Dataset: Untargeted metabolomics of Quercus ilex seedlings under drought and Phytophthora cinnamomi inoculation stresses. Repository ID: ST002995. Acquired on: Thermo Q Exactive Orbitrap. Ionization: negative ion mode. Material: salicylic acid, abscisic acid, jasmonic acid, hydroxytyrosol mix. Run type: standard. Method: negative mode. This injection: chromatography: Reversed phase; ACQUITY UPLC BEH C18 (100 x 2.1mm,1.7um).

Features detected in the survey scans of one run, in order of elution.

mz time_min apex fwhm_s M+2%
112.427 7.28 1.0e5 34 -
85.004 7.30 9.4e4 24 -
99.926 7.31 4.9e5 13 -
204.888 7.34 9.9e4 51 -
526.824 7.34 8.1e4 6 -
113.555 7.35 8.1e5 26 -
111.020 7.35 1.2e5 58 -
136.894 7.35 1.2e5 41 -
191.056 7.35 1.0e5 13 -
240.943 7.35 9.1e4 16 -
152.904 7.35 8.1e4 11 -
532.841 7.35 7.9e4 13 -
216.936 7.35 7.8e4 15 -
378.867 7.36 8.1e4 8 -
136.983 7.36 7.6e4 8 -
104.929 7.38 9.3e4 6 -
283.155 7.39 5.0e5 6 -
281.139 7.39 1.2e5 3 -
113.555 7.40 9.4e5 15 -
112.420 7.40 9.2e5 17 -
113.005 7.40 9.0e4 6 -
111.009 7.40 8.6e4 20 -
180.931 7.40 8.5e4 6 -
309.900 7.40 8.0e4 24 -
261.939 7.42 1.4e5 70 -
149.024 7.42 7.6e4 39 -
131.951 7.42 7.6e4 7 -
200.933 7.42 7.5e4 11 -
159.102 7.43 2.9e5 4 -
150.983 7.43 1.8e5 67 -
113.012 7.43 1.8e5 3 -
113.926 7.43 1.3e5 8 -
83.931 7.43 8.1e4 24 -
468.844 7.43 7.7e4 15 -
146.966 7.44 1.6e5 131 -
199.936 7.44 8.9e4 24 -
141.019 7.44 8.3e4 20 -
112.962 7.46 9.0e4 18 -
268.877 7.46 8.6e4 11 -
280.926 7.46 7.6e4 10 -
151.040 7.49 1.2e5 43 -
334.911 7.49 9.5e4 11 -
318.951 7.49 7.9e4 23 -
163.040 7.50 9.6e4 13 -
113.005 7.50 9.0e4 19 -
291.883 7.50 8.7e4 16 -
228.160 7.51 2.2e5 3 -
136.894 7.51 9.7e4 36 -
169.087 7.53 2.3e5 4 -
130.984 7.53 1.2e5 120 -
526.824 7.53 9.2e4 47 -
443.865 7.53 8.9e4 45 -
352.853 7.53 8.0e4 16 -
165.019 7.53 7.9e4 8 -
250.894 7.54 1.1e5 56 -
237.930 7.54 9.3e4 16 -
172.023 7.54 8.4e4 18 -
148.939 7.54 8.2e4 11 -
196.941 7.54 7.9e4 18 -
266.904 7.54 7.8e4 9 -
163.003 7.55 9.6e4 21 -
236.078 7.55 9.6e4 5 -
112.004 7.55 9.5e4 133 -
265.147 7.57 8.5e4 11 -
136.910 7.57 7.7e4 10 -
234.948 7.58 9.8e4 22 -
398.886 7.58 9.7e4 21 -
135.902 7.58 9.6e4 32 -
275.038 7.58 9.2e4 73 -
204.902 7.58 7.8e4 10 -
293.863 7.58 7.7e4 10 -
146.961 7.59 2.1e5 157 -
215.051 7.59 1.6e5 3 -
115.996 7.59 1.5e5 8 -
116.924 7.59 1.1e5 34 -
131.947 7.59 9.4e4 6 -
256.955 7.59 8.5e4 30 -
402.856 7.61 9.3e4 26 -
131.951 7.61 8.9e4 8 -
448.860 7.61 7.9e4 32 -
113.556 7.62 6.3e5 3 -
421.186 7.62 2.1e5 4 -
201.932 7.62 1.2e5 77 -
112.410 7.62 7.9e4 8 -
171.066 7.62 7.6e4 22 -
190.948 7.63 1.7e5 5 -
113.011 7.63 1.6e5 13 -
113.001 7.63 1.2e5 24 -
119.035 7.63 1.1e5 61 -
113.549 7.63 1.0e5 7 -
390.874 7.63 9.8e4 24 -
286.864 7.63 8.2e4 70 -
143.071 7.63 8.1e4 32 -
188.951 7.65 3.0e5 6 -
112.971 7.65 2.1e5 19 -
173.082 7.65 9.0e4 19 -
213.915 7.66 9.7e4 3 -
256.938 7.66 9.0e4 5 -
89.024 7.69 6.8e5 20 -
110.984 7.69 8.0e4 93 -
96.973 7.70 2.3e5 19 -
116.933 7.70 1.6e5 7 -
255.072 7.70 1.2e5 7 -
268.877 7.70 1.1e5 38 -
343.905 7.70 9.7e4 28 -
165.055 7.70 8.4e4 19 -
333.938 7.70 8.3e4 17 -
445.854 7.72 1.2e5 83 -
162.893 7.72 8.5e4 41 -
257.139 7.72 7.5e4 3 -
221.082 7.73 2.3e5 6 -
314.882 7.73 1.1e5 109 -
331.861 7.73 1.1e5 17 -
204.888 7.73 8.8e4 12 -
271.929 7.74 9.7e4 18 -
164.998 7.74 8.9e4 9 -
134.875 7.74 8.2e4 15 -
153.019 7.76 1.1e5 44 -
112.954 7.76 8.7e4 52 -
532.841 7.77 9.4e4 16 -
310.879 7.77 7.8e4 21 -
173.118 7.78 2.1e5 4 -
112.426 7.80 9.8e4 16 -
113.547 7.80 8.4e4 8 -
340.863 7.80 7.5e4 28 -
112.421 7.81 4.7e5 4 -
215.128 7.81 4.1e5 4 -
248.973 7.81 2.9e5 66 -
115.957 7.81 7.9e4 4 -
248.943 7.81 7.8e4 15 -
404.842 7.81 7.5e4 5 -
279.121 7.82 2.6e5 5 -
116.933 7.82 1.5e5 8 -
112.420 7.84 4.9e5 8 -
446.854 7.84 1.3e5 19 -
112.940 7.84 9.1e4 21 -
115.996 7.85 1.6e5 15 -
306.868 7.85 9.9e4 76 -
250.894 7.85 8.5e4 13 -
272.876 7.85 8.0e4 20 -
216.898 7.85 7.8e4 16 -
92.928 7.85 7.6e4 31 -
345.170 7.86 2.5e5 3 -
136.909 7.86 8.1e4 3 -
351.904 7.88 9.7e4 62 -
458.837 7.88 8.9e4 14 -
241.144 7.89 1.4e5 6 -
148.950 7.89 1.4e5 98 -
199.134 7.89 1.3e5 3 -
116.924 7.89 1.2e5 6 -
112.960 7.89 9.2e4 7 -
136.872 7.89 9.1e4 42 -
510.880 7.89 8.7e4 16 -
112.946 7.90 3.0e5 6 -
113.008 7.90 1.1e5 5 -
535.823 7.90 9.4e4 32 -
172.023 7.90 9.2e4 23 -
237.930 7.90 7.6e4 10 -
98.939 7.92 5.6e5 61 -
242.899 7.92 7.7e4 19 -
236.929 7.93 1.8e5 24 -
165.019 7.93 7.8e4 20 -
532.842 7.94 8.7e4 5 -
504.864 7.94 7.8e4 15 -
113.548 7.96 8.2e4 6 -
291.883 7.96 7.9e4 6 -
128.035 7.96 7.9e4 15 -
265.950 7.96 7.6e4 17 -
420.890 7.96 7.5e4 7 -
113.011 7.97 1.8e5 11 -
112.420 7.99 9.0e5 8 -
113.555 7.99 8.9e5 9 -
112.946 7.99 3.1e5 11 -
112.959 7.99 2.1e5 8 -
111.009 7.99 1.1e5 32 -
119.947 7.99 8.2e4 6 -
253.144 8.00 3.2e5 3 -
113.552 8.00 1.8e5 6 -
419.074 8.00 9.7e4 4 -
193.087 8.01 6.2e5 5 -
164.944 8.01 9.2e4 95 -
404.842 8.01 7.8e4 12 -
98.025 8.03 9.9e4 41 -
112.425 8.03 9.7e4 7 -
216.936 8.03 8.0e4 50 -
510.880 8.04 8.8e4 11 -
501.861 8.04 8.3e4 7 -
204.888 8.04 8.2e4 15 -
269.121 8.04 7.8e4 5 -
272.876 8.04 7.7e4 18 -
600.829 8.04 7.7e4 11 -
251.092 8.05 1.1e5 5 -
110.985 8.05 1.0e5 34 -
99.926 8.07 6.1e5 42 -
177.092 8.07 1.6e5 4 -
378.867 8.08 1.1e5 26 -
113.548 8.11 1.1e5 24 -
323.917 8.11 8.6e4 27 -
149.024 8.11 7.6e4 7 -
113.554 8.12 5.2e5 8 -
112.427 8.12 1.0e5 25 -
464.854 8.12 9.3e4 52 -
89.024 8.13 5.5e5 4 -
304.874 8.13 2.0e5 152 -
234.948 8.16 9.8e4 32 -
111.975 8.16 7.6e4 13 -
113.025 8.17 3.7e5 6 -
116.924 8.17 1.2e5 71 -
307.891 8.17 1.0e5 23 -
159.939 8.17 8.8e4 11 -
176.909 8.17 8.8e4 29 -
442.842 8.17 8.0e4 15 -
468.843 8.17 7.8e4 9 -
295.954 8.19 9.6e4 10 -
331.155 8.20 1.5e5 3 -
310.879 8.20 1.1e5 15 -
112.850 8.20 1.1e5 11 -
378.867 8.20 9.0e4 4 -
173.118 8.22 3.9e5 4 -
112.972 8.22 3.3e5 5 -
431.228 8.22 1.0e5 6 -
112.963 8.22 9.8e4 9 -
103.004 8.22 8.0e4 7 -
112.954 8.23 1.0e5 17 -
375.877 8.23 8.5e4 19 -
163.003 8.23 7.7e4 10 -
201.932 8.24 8.2e4 16 -
259.933 8.24 8.0e4 13 -
112.960 8.26 1.4e5 18 -
241.072 8.26 7.8e4 4 -
113.556 8.27 5.8e5 4 -
424.911 8.27 8.7e4 24 -
336.865 8.27 8.3e4 11 -
112.004 8.27 8.1e4 14 -
265.950 8.27 7.8e4 11 -
143.952 8.28 1.0e5 14 -
103.976 8.28 8.0e4 21 -
316.853 8.28 7.8e4 8 -
191.056 8.31 7.7e4 5 -
89.024 8.32 6.0e5 16 -
329.838 8.32 8.0e4 6 -
394.843 8.34 1.0e5 33 -
406.879 8.34 8.7e4 5 -
187.942 8.34 8.6e4 11 -
510.859 8.34 7.8e4 27 -
229.144 8.35 2.5e5 3 -
113.012 8.35 1.7e5 26 -
116.933 8.36 1.4e5 18 -
302.899 8.36 1.0e5 68 -
115.957 8.36 9.7e4 15 -
136.894 8.36 9.2e4 38 -
207.139 8.38 5.1e5 4 -
458.837 8.38 1.1e5 18 -
353.895 8.38 7.8e4 14 -
113.555 8.39 8.1e5 7 -
112.420 8.39 8.0e5 4 -
100.937 8.39 1.2e5 61 -
250.894 8.39 1.1e5 36 -
96.966 8.40 1.6e5 67 -
223.951 8.42 7.9e4 47 -
329.233 8.43 1.2e5 15 -
456.862 8.43 1.0e5 75 -
286.864 8.43 9.9e4 122 -
514.841 8.43 9.6e4 11 -
678.814 8.43 8.0e4 13 -
439.888 8.45 2.6e5 122 -
241.072 8.45 1.1e5 9 -
134.875 8.45 8.8e4 15 -
157.087 8.45 7.5e4 9 -
112.945 8.46 2.9e5 8 -
479.228 8.46 1.4e5 6 -
346.886 8.46 1.2e5 103 -
234.948 8.46 1.1e5 14 -
143.952 8.46 8.9e4 10 -
193.035 8.46 8.4e4 53 -
224.912 8.47 9.6e4 45 -
141.019 8.47 8.1e4 34 -
239.129 8.49 9.7e5 3 -
99.926 8.49 6.7e5 10 -
433.873 8.49 9.4e4 26 -
501.861 8.49 9.0e4 7 -
792.858 8.49 7.9e4 11 -
187.941 8.50 9.3e4 6 -
112.954 8.50 8.7e4 13 -
133.923 8.50 7.9e4 32 -
128.035 8.50 7.9e4 5 -
309.170 8.51 1.2e5 3 -
110.985 8.51 9.6e4 17 -
113.557 8.53 1.8e5 4 -
103.976 8.53 1.1e5 3 -
115.957 8.53 8.6e4 5 -
168.920 8.53 8.4e4 6 -
150.947 8.53 8.3e4 13 -
255.106 8.54 7.7e5 4 -
112.421 8.54 4.5e5 12 -
113.004 8.54 1.3e5 32 -
204.888 8.54 9.2e4 34 -
268.877 8.54 8.9e4 18 -
171.066 8.54 7.6e4 6 -
174.887 8.55 1.5e5 79 -
112.426 8.55 1.2e5 28 -
111.975 8.55 8.0e4 20 -
113.008 8.57 1.0e5 12 -
89.024 8.58 6.7e5 11 -
99.926 8.58 6.3e5 5 -
112.946 8.58 4.0e5 11 -
656.833 8.58 1.0e5 19 -
136.872 8.58 8.0e4 28 -
115.996 8.59 1.1e5 5 -
433.873 8.59 1.0e5 23 -
370.886 8.59 9.1e4 27 -
155.874 8.59 7.8e4 20 -
99.926 8.62 6.3e5 6 -
406.880 8.62 8.7e4 6 -
338.893 8.62 8.4e4 8 -
110.985 8.62 7.8e4 8 -
112.419 8.63 8.2e5 6 -
113.555 8.63 8.0e5 7 -
236.105 8.63 6.2e5 2 -
429.150 8.63 6.0e5 4 -
221.154 8.63 5.9e5 3 -
113.017 8.63 1.2e5 23 -
131.947 8.63 8.2e4 16 -
112.004 8.63 8.0e4 9 -
374.855 8.65 1.1e5 83 -
600.829 8.65 9.7e4 12 -
323.917 8.65 9.1e4 19 -
312.935 8.65 8.9e4 18 -
449.217 8.65 8.1e4 3 -
111.009 8.66 8.5e4 11 -
336.886 8.66 8.0e4 17 -
442.842 8.67 7.9e4 9 -
187.941 8.67 7.8e4 16 -
114.949 8.69 9.9e4 12 -
164.945 8.69 8.5e4 60 -
363.942 8.69 7.7e4 16 -
174.964 8.70 1.2e5 56 -
402.856 8.72 1.2e5 104 -
132.947 8.72 9.6e4 17 -
532.865 8.72 9.6e4 11 -
343.905 8.72 8.2e4 4 -
113.553 8.73 4.5e5 8 -
143.952 8.73 1.3e5 32 -
256.846 8.73 1.0e5 14 -
535.823 8.73 8.6e4 15 -
99.926 8.74 7.4e5 4 -
89.024 8.74 5.9e5 10 -
116.933 8.74 1.6e5 8 -
115.996 8.74 1.5e5 7 -
100.937 8.74 1.2e5 9 -
112.427 8.76 8.7e4 12 -
458.862 8.76 7.8e4 46 -
91.460 8.77 2.0e5 9 -
255.088 8.77 1.1e5 20 -
103.040 8.77 9.4e4 38 -
470.871 8.77 9.2e4 6 -
112.409 8.77 8.0e4 4 -
209.118 8.77 7.9e4 6 -
176.909 8.77 7.6e4 7 -
113.000 8.78 2.2e5 10 -
112.964 8.78 1.2e5 16 -
467.835 8.78 1.2e5 23 -
112.422 8.80 3.8e5 4 -
112.418 8.80 3.3e5 7 -
399.848 8.80 8.3e4 11 -
246.960 8.80 8.1e4 22 -
191.056 8.80 7.9e4 21 -
243.160 8.81 3.8e5 3 -
174.964 8.81 1.1e5 19 -
412.966 8.81 1.1e5 4 -
117.055 8.81 9.4e4 11 -
325.906 8.81 8.8e4 51 -
308.075 8.82 4.0e5 3 -
187.134 8.82 2.9e5 3 -
248.973 8.82 2.5e5 35 -
378.867 8.82 9.5e4 32 -
143.071 8.82 8.3e4 5 -
146.901 8.82 8.0e4 14 -
113.555 8.84 7.1e5 4 -
112.420 8.84 6.8e5 5 -
115.996 8.84 1.1e5 5 -
110.985 8.84 7.8e4 8 -
426.967 8.85 2.1e5 3 -
209.118 8.86 7.5e4 8 -
118.932 8.88 2.4e5 264 -
130.984 8.88 1.1e5 62 -
306.868 8.88 1.1e5 43 -
436.893 8.88 9.6e4 22 -
275.918 8.88 8.1e4 6 -
99.926 8.89 7.6e5 10 -
598.853 8.89 9.8e4 33 -
510.860 8.89 9.2e4 26 -
309.172 8.89 8.6e4 11 -
492.899 8.89 7.8e4 7 -
248.943 8.89 7.6e4 6 -
417.228 8.90 9.5e5 4 -
285.126 8.90 1.7e5 3 -
112.966 8.90 1.2e5 14 -
115.957 8.90 1.1e5 17 -
91.460 8.92 2.3e5 6 -
